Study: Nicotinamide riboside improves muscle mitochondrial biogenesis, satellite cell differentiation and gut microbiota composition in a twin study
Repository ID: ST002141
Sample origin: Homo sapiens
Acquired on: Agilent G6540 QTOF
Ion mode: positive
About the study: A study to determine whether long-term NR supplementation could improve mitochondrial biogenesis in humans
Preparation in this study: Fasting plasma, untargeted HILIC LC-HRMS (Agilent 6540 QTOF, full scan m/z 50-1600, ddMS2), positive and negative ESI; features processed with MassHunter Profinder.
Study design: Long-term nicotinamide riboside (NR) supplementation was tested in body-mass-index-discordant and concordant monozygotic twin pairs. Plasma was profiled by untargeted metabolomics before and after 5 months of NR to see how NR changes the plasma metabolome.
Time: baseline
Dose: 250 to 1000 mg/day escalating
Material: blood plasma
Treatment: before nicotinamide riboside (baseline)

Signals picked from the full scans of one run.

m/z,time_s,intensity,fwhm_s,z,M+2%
256.175,243,5.8e2,11,-,-
322.287,243,5.5e2,6,-,-
196.144,243,5.0e2,4,-,-
235.001,243,4.9e2,8,-,-
343.293,243,4.1e2,10,-,-
186.122,243,3.9e2,8,-,-
142.098,243,3.8e2,7,-,-
156.113,244,6.6e2,3,-,-
290.105,244,4.5e2,10,-,-
383.394,244,4.2e2,5,-,-
372.274,244,4.1e2,5,-,-
606.394,244,4.0e2,2,-,-
181.171,244,3.9e2,7,-,-
143.082,244,3.9e2,9,-,-
280.236,245,6.4e2,5,-,-
385.350,245,4.6e2,6,-,-
211.142,245,4.3e2,9,-,-
237.232,245,6.2e2,13,-,-
157.135,245,4.3e2,7,-,-
337.314,245,4.3e2,4,-,-
125.070,245,4.1e2,12,-,-
428.382,247,7.8e2,15,-,-
680.513,247,5.1e2,6,-,-
644.494,247,7.3e2,13,-,-
435.180,247,6.4e2,2,-,-
377.329,247,6.0e2,5,-,-
224.093,247,4.6e2,8,-,-
111.055,247,4.6e2,7,-,-
170.128,247,3.9e2,10,-,-
224.174,248,4.3e2,4,-,-
665.453,248,3.6e2,5,-,-
228.230,248,5.0e2,4,-,-
185.164,248,4.9e2,13,-,-
208.170,248,4.8e2,13,-,-
372.345,248,4.4e2,4,-,-
222.113,249,5.5e2,21,-,-
326.255,249,5.2e2,9,-,-
408.178,249,4.8e2,13,-,-
156.115,249,4.6e2,6,-,-
340.262,249,4.5e2,10,-,-
